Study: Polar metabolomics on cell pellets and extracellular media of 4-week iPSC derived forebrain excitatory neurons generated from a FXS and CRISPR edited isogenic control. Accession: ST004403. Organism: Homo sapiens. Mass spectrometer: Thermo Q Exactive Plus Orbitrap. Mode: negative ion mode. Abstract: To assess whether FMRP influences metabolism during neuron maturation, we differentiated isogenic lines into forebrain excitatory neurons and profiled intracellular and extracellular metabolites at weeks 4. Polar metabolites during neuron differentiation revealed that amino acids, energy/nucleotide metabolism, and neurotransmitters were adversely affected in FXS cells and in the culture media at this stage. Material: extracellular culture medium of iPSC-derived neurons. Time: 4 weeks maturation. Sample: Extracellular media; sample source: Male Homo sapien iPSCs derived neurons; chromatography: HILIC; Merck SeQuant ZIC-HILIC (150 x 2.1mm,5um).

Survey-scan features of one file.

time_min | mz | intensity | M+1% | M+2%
7.51 | 93.008 | 1.1e6 | - | -
7.51 | 107.024 | 9.0e5 | - | -
7.54 | 197.807 | 1.1e6 | - | -
7.54 | 160.841 | 8.7e5 | - | -
7.54 | 195.810 | 8.6e5 | - | -
7.63 | 176.009 | 9.4e5 | - | -
7.66 | 300.130 | 9.1e5 | 16 | -
7.68 | 120.056 | 1.0e6 | - | -
7.70 | 259.091 | 6.4e6 | 9 | 1
7.70 | 72.008 | 1.5e6 | - | -
7.71 | 400.132 | 8.9e5 | 13 | 2
7.73 | 118.050 | 9.8e7 | 5 | -
7.73 | 74.023 | 6.6e6 | 2 | -
7.73 | 195.050 | 2.5e6 | 6 | -
7.73 | 292.017 | 1.7e6 | - | -
7.75 | 165.040 | 1.0e7 | 5 | -
7.75 | 89.023 | 1.6e6 | - | -
7.80 | 88.039 | 1.2e6 | - | -
7.80 | 295.103 | 1.9e6 | 11 | -
7.82 | 136.051 | 1.1e6 | - | -
7.85 | 130.050 | 4.8e6 | 5 | -
7.85 | 93.045 | 9.3e5 | - | -
7.89 | 154.061 | 5.1e7 | 7 | -
7.92 | 331.114 | 3.1e6 | 12 | 2
7.92 | 88.039 | 3.0e6 | - | -
7.94 | 89.023 | 1.5e6 | 5 | -
7.94 | 136.051 | 1.2e6 | - | -
7.96 | 176.043 | 8.9e5 | - | -
7.97 | 365.052 | 1.1e6 | - | -
8.08 | 322.114 | 1.6e6 | - | -
8.08 | 89.023 | 1.4e6 | - | -
8.08 | 113.023 | 1.2e6 | - | -
8.11 | 193.035 | 1.9e7 | 6 | 1
8.11 | 107.035 | 7.6e6 | 4 | -
8.11 | 109.040 | 5.4e6 | - | -
8.11 | 83.024 | 4.3e6 | 4 | -
8.11 | 145.051 | 4.1e6 | 7 | 4
8.11 | 132.056 | 3.3e6 | 8 | -
8.11 | 91.029 | 2.7e6 | - | -
8.11 | 148.051 | 2.1e6 | 10 | -
8.11 | 136.051 | 1.9e6 | 6 | -
8.11 | 131.035 | 1.8e6 | 6 | 25
8.11 | 134.035 | 1.8e6 | - | -
8.11 | 122.035 | 1.8e6 | 5 | -
8.11 | 92.024 | 1.8e6 | - | -
8.11 | 82.028 | 1.7e6 | - | -
8.11 | 163.062 | 1.6e6 | - | -
8.11 | 121.051 | 1.4e6 | - | -
8.11 | 81.044 | 1.3e6 | - | -
8.11 | 105.045 | 1.2e6 | 10 | 62
8.11 | 150.066 | 1.2e6 | - | -
8.11 | 159.067 | 1.2e6 | 7 | -
8.11 | 95.024 | 1.2e6 | - | -
8.11 | 107.024 | 1.1e6 | - | -
8.11 | 108.019 | 1.1e6 | - | -
8.11 | 123.055 | 1.1e6 | - | -
8.11 | 124.051 | 1.0e6 | - | -
8.11 | 82.040 | 1.0e6 | - | -
8.11 | 175.062 | 1.0e6 | 9 | -
8.11 | 186.078 | 9.4e5 | - | -
8.11 | 99.019 | 9.3e5 | - | -
8.11 | 125.035 | 8.6e5 | - | -
8.11 | 110.035 | 8.5e5 | - | -
8.11 | 147.067 | 8.4e5 | - | -
8.13 | 118.040 | 1.5e6 | - | -
8.13 | 157.051 | 1.4e6 | 10 | -
8.13 | 120.056 | 1.4e6 | 9 | -
8.13 | 171.067 | 1.4e6 | 9 | -
8.13 | 130.040 | 1.3e6 | - | -
8.13 | 124.006 | 1.1e6 | - | -
8.16 | 145.061 | 3.3e7 | 6 | -
8.16 | 127.050 | 2.6e6 | 6 | -
8.16 | 313.113 | 2.3e6 | 13 | 1
8.18 | 128.034 | 3.7e6 | 5 | -
8.23 | 487.179 | 1.7e6 | 19 | 5
8.27 | 131.045 | 4.3e6 | 5 | -
8.27 | 341.109 | 1.7e6 | 13 | 3
8.27 | 473.163 | 8.4e5 | 16 | 4
8.28 | 496.179 | 1.1e6 | 20 | -
8.30 | 94.979 | 5.6e6 | - | -
8.30 | 161.045 | 1.3e6 | 8 | -
8.32 | 188.056 | 1.4e6 | 8 | -
8.42 | 104.034 | 3.7e6 | - | -
8.49 | 94.979 | 5.5e6 | - | -
8.49 | 131.035 | 1.6e6 | 7 | -
8.49 | 136.051 | 1.1e6 | - | -
8.52 | 278.001 | 8.8e5 | - | -
8.54 | 74.023 | 3.3e6 | 3 | -
8.54 | 231.060 | 2.5e6 | 7 | -
8.54 | 281.087 | 1.6e6 | 10 | -
8.54 | 151.062 | 1.2e6 | - | -
8.61 | 174.040 | 1.5e7 | 6 | -
8.73 | 136.043 | 8.7e5 | - | -
8.75 | 106.040 | 9.9e6 | - | -
8.75 | 136.051 | 9.4e5 | - | -
8.80 | 94.979 | 5.9e6 | - | -
8.92 | 172.957 | 2.0e6 | - | -
8.95 | 294.084 | 1.7e6 | 13 | 5
9.02 | 106.040 | 1.2e7 | - | -
9.02 | 107.035 | 6.6e6 | 4 | -
9.02 | 145.051 | 2.8e6 | 7 | 4
9.02 | 122.035 | 1.4e6 | 6 | -
9.02 | 92.024 | 1.2e6 | - | -
9.02 | 136.051 | 1.2e6 | 7 | -
9.02 | 120.056 | 1.2e6 | 8 | -
9.16 | 112.039 | 1.2e6 | 6 | -
9.19 | 101.023 | 1.1e6 | - | -
9.26 | 106.040 | 1.2e7 | - | -
9.26 | 83.024 | 2.5e6 | - | -
9.28 | 132.056 | 2.5e6 | - | -
9.31 | 113.023 | 5.3e6 | - | -
9.34 | 409.060 | 5.6e6 | 13 | -
9.35 | 89.023 | 1.9e6 | - | -
9.38 | 193.035 | 9.6e7 | 7 | -
9.38 | 92.024 | 1.6e6 | - | -
9.38 | 108.019 | 9.5e5 | - | -
9.40 | 106.040 | 1.4e7 | - | -
9.40 | 109.040 | 4.7e6 | - | -
9.40 | 136.051 | 1.4e6 | - | -
9.40 | 101.023 | 1.3e6 | - | -
9.40 | 157.051 | 1.2e6 | - | -
9.40 | 175.062 | 1.0e6 | 7 | -
9.43 | 113.023 | 5.6e6 | 6 | -
9.43 | 387.079 | 3.5e6 | - | -
9.43 | 103.002 | 1.6e6 | - | -
9.45 | 175.024 | 2.4e6 | - | -
9.47 | 395.064 | 1.7e7 | 14 | 4
9.47 | 394.068 | 4.3e6 | - | -
9.47 | 131.034 | 2.4e6 | - | -
9.47 | 89.023 | 1.9e6 | - | -
9.47 | 195.039 | 1.3e6 | - | -
9.52 | 83.024 | 4.5e6 | 3 | -
9.52 | 93.008 | 8.8e5 | - | -
9.55 | 133.013 | 6.0e6 | 5 | 4
9.55 | 312.995 | 1.2e6 | 7 | -
9.55 | 291.013 | 9.1e5 | 8 | -
9.57 | 179.055 | 1.8e6 | 6 | -
9.64 | 136.051 | 1.2e6 | - | -
9.69 | 96.968 | 3.9e6 | - | -
9.74 | 78.958 | 1.5e6 | - | -
9.74 | 131.035 | 1.0e6 | - | -
9.81 | 135.029 | 2.1e6 | 5 | -
10.03 | 94.979 | 4.2e6 | - | -
10.05 | 106.040 | 8.7e6 | - | -
10.05 | 131.035 | 1.4e6 | 7 | -
10.05 | 136.051 | 9.2e5 | - | -
10.17 | 94.979 | 4.3e6 | - | -
10.25 | 440.133 | 2.2e6 | 20 | 4
10.37 | 94.979 | 4.4e6 | - | -
10.51 | 165.040 | 1.5e6 | 5 | -
10.51 | 313.005 | 8.6e5 | - | -
10.54 | 88.987 | 3.0e6 | - | -
10.63 | 96.959 | 6.2e6 | - | -
10.64 | 254.991 | 1.0e6 | 8 | 1
10.68 | 91.029 | 1.2e6 | - | -
10.70 | 107.035 | 4.1e6 | - | -
10.70 | 136.051 | 9.7e5 | - | -
10.75 | 96.959 | 8.6e7 | 0 | 5
10.78 | 194.927 | 2.3e7 | 0 | 9
10.80 | 96.959 | 8.7e7 | - | -
10.80 | 174.937 | 1.3e6 | - | -
10.82 | 216.909 | 2.8e6 | - | -
10.92 | 191.019 | 2.1e7 | 7 | 1
10.92 | 111.008 | 2.1e6 | 6 | -
10.92 | 173.008 | 1.1e6 | 7 | -
10.99 | 136.051 | 1.2e6 | - | -
11.02 | 91.029 | 1.9e6 | - | -
11.11 | 106.040 | 1.2e7 | - | -
11.11 | 107.035 | 5.9e6 | - | -
11.11 | 91.029 | 2.2e6 | - | -
11.11 | 136.051 | 1.4e6 | - | -
11.16 | 96.968 | 1.0e6 | - | -
11.24 | 91.029 | 1.8e6 | - | -
11.26 | 136.051 | 1.1e6 | - | -
11.31 | 106.040 | 1.1e7 | - | -
11.36 | 136.051 | 2.3e6 | - | -
11.36 | 121.051 | 2.1e6 | - | -
11.36 | 186.078 | 1.2e6 | 11 | 10
11.36 | 172.062 | 9.9e5 | - | -
11.36 | 177.077 | 8.9e5 | - | -
11.48 | 154.061 | 1.4e6 | 8 | -
11.50 | 131.082 | 1.3e6 | - | -
11.53 | 94.979 | 4.2e6 | - | -
11.55 | 114.055 | 2.0e6 | - | -
11.86 | 106.040 | 1.8e7 | 6 | -
12.01 | 107.035 | 1.0e7 | 4 | -
12.01 | 109.040 | 6.1e6 | - | -
12.01 | 132.056 | 5.0e6 | 8 | 3
12.01 | 145.051 | 4.8e6 | - | -
12.01 | 83.024 | 4.6e6 | 3 | -
12.01 | 91.029 | 3.3e6 | 6 | -
12.01 | 131.035 | 3.2e6 | 6 | 22
12.01 | 122.035 | 2.9e6 | - | -
12.01 | 148.051 | 2.8e6 | 8 | -
12.01 | 134.035 | 2.5e6 | - | -
12.01 | 136.051 | 2.3e6 | 7 | -
12.01 | 118.040 | 2.2e6 | - | -
12.01 | 92.024 | 2.1e6 | - | -
12.01 | 163.062 | 2.0e6 | - | -
12.01 | 130.040 | 1.9e6 | - | -
12.01 | 105.045 | 1.8e6 | 7 | -
12.01 | 171.067 | 1.8e6 | - | -
12.01 | 133.051 | 1.8e6 | 8 | -
12.01 | 159.067 | 1.6e6 | 9 | -
12.01 | 150.066 | 1.5e6 | 8 | -
12.01 | 175.062 | 1.5e6 | - | -
12.01 | 90.008 | 1.4e6 | - | -
12.01 | 107.024 | 1.4e6 | - | -
12.01 | 124.051 | 1.3e6 | - | -
12.01 | 81.044 | 1.3e6 | - | -
12.01 | 110.035 | 1.2e6 | - | -
12.01 | 108.019 | 1.2e6 | - | -
12.01 | 93.008 | 1.1e6 | - | -
12.01 | 162.066 | 1.1e6 | 9 | -
12.01 | 189.078 | 1.1e6 | 12 | -
12.01 | 95.024 | 1.1e6 | - | -
12.01 | 187.062 | 1.0e6 | - | -
12.01 | 149.046 | 9.9e5 | - | -
12.01 | 173.046 | 9.1e5 | - | -
12.01 | 202.073 | 9.0e5 | 10 | -
12.01 | 144.056 | 8.9e5 | - | -
12.01 | 119.024 | 8.8e5 | - | -
12.01 | 161.046 | 8.7e5 | - | -
12.03 | 147.067 | 1.3e6 | 7 | -
12.03 | 160.051 | 1.0e6 | - | -
12.13 | 94.979 | 4.1e6 | - | -
12.34 | 136.051 | 1.4e6 | - | -
12.37 | 91.029 | 2.2e6 | - | -
12.54 | 145.097 | 6.3e6 | 7 | -
12.68 | 106.040 | 9.3e6 | - | -
12.73 | 116.927 | 4.4e6 | - | -
12.73 | 194.905 | 3.9e6 | - | -
12.85 | 136.051 | 1.2e6 | - | -
12.97 | 172.957 | 1.9e6 | - | -
13.04 | 131.082 | 1.3e6 | - | -
13.07 | 173.104 | 5.7e6 | 7 | -
13.07 | 94.979 | 4.5e6 | - | -
13.24 | 106.040 | 8.9e6 | - | -
13.40 | 106.040 | 2.3e7 | 5 | 2
13.40 | 107.035 | 1.2e7 | 4 | -
13.40 | 109.040 | 7.6e6 | 6 | -
13.40 | 132.056 | 5.8e6 | 8 | -
13.40 | 145.051 | 5.6e6 | 7 | 5
13.40 | 83.024 | 5.4e6 | 4 | -
13.40 | 91.029 | 4.1e6 | 5 | -
13.40 | 131.035 | 3.7e6 | - | -
13.40 | 122.035 | 3.6e6 | - | -
13.40 | 148.051 | 3.5e6 | 8 | -
13.40 | 134.035 | 2.9e6 | - | -
13.40 | 136.051 | 2.8e6 | 5 | -
13.40 | 163.062 | 2.7e6 | - | -
13.40 | 92.024 | 2.5e6 | - | -
13.40 | 118.040 | 2.3e6 | - | -
13.40 | 82.028 | 2.2e6 | - | -
13.40 | 121.051 | 2.2e6 | - | -
13.40 | 157.051 | 2.2e6 | 9 | -
13.40 | 105.045 | 2.2e6 | - | -
13.40 | 120.056 | 2.1e6 | 8 | -
13.40 | 171.067 | 2.0e6 | 10 | -
13.40 | 133.051 | 2.0e6 | - | -
13.40 | 130.040 | 1.9e6 | - | -
13.40 | 175.062 | 1.9e6 | - | -
13.40 | 159.067 | 1.9e6 | - | -
13.40 | 107.024 | 1.9e6 | - | -
13.40 | 150.066 | 1.8e6 | - | -
13.40 | 121.040 | 1.8e6 | - | -
13.40 | 162.066 | 1.6e6 | - | -
13.40 | 108.019 | 1.5e6 | - | -
13.40 | 123.055 | 1.5e6 | - | -
13.40 | 124.051 | 1.5e6 | - | -
13.40 | 90.008 | 1.4e6 | - | -
13.40 | 95.024 | 1.4e6 | - | -
13.40 | 81.044 | 1.4e6 | - | -
13.40 | 147.067 | 1.4e6 | - | -
13.40 | 93.008 | 1.4e6 | - | -
13.40 | 186.078 | 1.3e6 | - | -
13.40 | 187.062 | 1.3e6 | - | -
13.40 | 110.035 | 1.3e6 | - | -
13.40 | 189.078 | 1.2e6 | - | -
13.40 | 82.040 | 1.2e6 | - | -
13.40 | 149.046 | 1.2e6 | - | -
13.40 | 137.035 | 1.2e6 | - | -
13.40 | 125.035 | 1.2e6 | - | -
13.40 | 172.062 | 1.1e6 | - | -
13.40 | 173.046 | 1.1e6 | - | -
13.40 | 119.024 | 1.1e6 | - | -
13.40 | 146.035 | 1.1e6 | - | -
13.40 | 99.019 | 1.1e6 | - | -
13.40 | 160.051 | 1.0e6 | - | -
13.40 | 161.046 | 1.0e6 | - | -
13.40 | 202.073 | 1.0e6 | - | -
13.40 | 177.077 | 1.0e6 | - | -
13.40 | 144.056 | 9.9e5 | - | -
13.40 | 164.046 | 9.4e5 | - | -
13.40 | 133.040 | 9.2e5 | - | -
13.40 | 86.023 | 9.1e5 | - | -
13.40 | 146.071 | 8.7e5 | - | -
13.40 | 116.024 | 8.6e5 | - | -
13.40 | 138.066 | 8.5e5 | - | -
13.40 | 111.019 | 8.4e5 | - | -
13.57 | 94.979 | 4.1e6 | - | -
13.79 | 97.039 | 1.1e6 | - | -
13.86 | 107.035 | 1.7e7 | - | -
13.86 | 132.056 | 8.6e6 | - | -
13.86 | 91.029 | 5.9e6 | 7 | -
13.86 | 148.051 | 5.6e6 | - | -
13.86 | 136.051 | 4.3e6 | - | -
13.86 | 163.062 | 3.8e6 | - | -
13.86 | 118.040 | 3.7e6 | - | -
13.86 | 121.051 | 3.7e6 | - | -
13.86 | 120.056 | 3.6e6 | - | -
13.86 | 130.040 | 3.6e6 | - | -
13.86 | 157.051 | 3.4e6 | - | -
13.86 | 105.045 | 3.3e6 | - | -
13.86 | 171.067 | 3.1e6 | - | -
13.86 | 133.051 | 3.1e6 | - | -
13.86 | 159.067 | 2.9e6 | - | -
13.86 | 175.062 | 2.9e6 | - | -
13.86 | 121.040 | 2.4e6 | - | -
13.86 | 147.067 | 2.3e6 | - | -
13.86 | 123.055 | 2.2e6 | - | -
13.86 | 186.078 | 2.1e6 | - | -
13.86 | 160.051 | 2.0e6 | - | -
13.86 | 98.023 | 1.8e6 | - | -
13.86 | 187.062 | 1.8e6 | - | -
13.86 | 146.035 | 1.6e6 | - | -
13.86 | 133.040 | 1.6e6 | - | -
13.86 | 177.077 | 1.5e6 | - | -
13.86 | 144.056 | 1.5e6 | - | -
13.86 | 146.071 | 1.3e6 | - | -
13.86 | 152.046 | 1.2e6 | - | -
13.86 | 201.078 | 1.2e6 | - | -
13.86 | 173.082 | 1.1e6 | - | -
13.86 | 135.055 | 1.1e6 | - | -
13.86 | 123.019 | 1.0e6 | - | -
13.86 | 191.057 | 9.4e5 | - | -
13.89 | 109.039 | 1.2e7 | 6 | -
13.89 | 145.051 | 8.6e6 | - | -
13.89 | 83.024 | 8.2e6 | - | -
13.89 | 131.035 | 5.9e6 | - | -
13.89 | 122.035 | 5.9e6 | - | -
13.89 | 134.035 | 4.5e6 | - | -
13.89 | 92.024 | 4.0e6 | - | -
13.89 | 82.028 | 3.1e6 | - | -
13.89 | 107.024 | 3.0e6 | - | -
13.89 | 150.066 | 2.7e6 | - | -
13.89 | 90.008 | 2.5e6 | - | -
13.89 | 124.050 | 2.4e6 | - | -
13.89 | 162.066 | 2.3e6 | - | -
13.89 | 81.044 | 2.2e6 | - | -
13.89 | 149.046 | 2.1e6 | - | -
13.89 | 189.077 | 2.1e6 | - | -
13.89 | 95.024 | 2.1e6 | - | -
13.89 | 82.040 | 2.0e6 | - | -
13.89 | 110.035 | 2.0e6 | - | -
13.89 | 161.046 | 1.7e6 | - | -
13.89 | 137.035 | 1.7e6 | - | -
13.89 | 125.035 | 1.6e6 | - | -
13.89 | 99.019 | 1.5e6 | - | -
13.89 | 111.019 | 1.4e6 | - | -
13.89 | 86.023 | 1.3e6 | - | -
13.89 | 138.066 | 1.2e6 | - | -
13.89 | 117.020 | 1.2e6 | - | -
13.89 | 166.061 | 1.1e6 | - | -
13.89 | 138.030 | 1.0e6 | - | -
13.89 | 139.050 | 1.0e6 | - | -
13.89 | 111.055 | 1.0e6 | - | -
13.89 | 108.055 | 9.7e5 | - | -
13.89 | 147.030 | 9.1e5 | - | -
13.89 | 228.089 | 8.9e5 | - | -
13.89 | 135.030 | 8.8e5 | - | -
13.89 | 134.071 | 8.4e5 | - | -
13.98 | 94.979 | 4.8e6 | - | -
14.15 | 94.979 | 4.8e6 | - | -
14.15 | 106.040 | 9.1e5 | - | -
14.18 | 114.055 | 1.4e6 | - | -
14.30 | 116.071 | 2.0e6 | - | -
14.35 | 94.979 | 4.5e6 | - | -
14.37 | 106.040 | 3.7e6 | - | -
14.42 | 107.035 | 7.6e6 | - | -
14.42 | 109.039 | 4.7e6 | 5 | -
14.42 | 132.056 | 3.9e6 | - | -
14.42 | 145.051 | 3.5e6 | - | -
14.42 | 83.024 | 3.3e6 | - | -
14.42 | 122.035 | 2.4e6 | - | -
14.42 | 131.035 | 2.2e6 | - | -
14.42 | 148.051 | 2.2e6 | - | -
14.42 | 134.035 | 1.8e6 | - | -
14.42 | 163.061 | 1.7e6 | - | -
14.42 | 118.040 | 1.7e6 | - | -
14.42 | 121.051 | 1.5e6 | - | -
14.42 | 92.024 | 1.5e6 | - | -
14.42 | 120.056 | 1.5e6 | - | -
14.42 | 157.051 | 1.4e6 | - | -
14.42 | 105.045 | 1.4e6 | - | -
14.42 | 133.051 | 1.3e6 | - | -
14.42 | 130.040 | 1.3e6 | - | -
14.42 | 82.028 | 1.3e6 | - | -
14.42 | 171.067 | 1.3e6 | - | -
14.42 | 159.067 | 1.3e6 | - | -
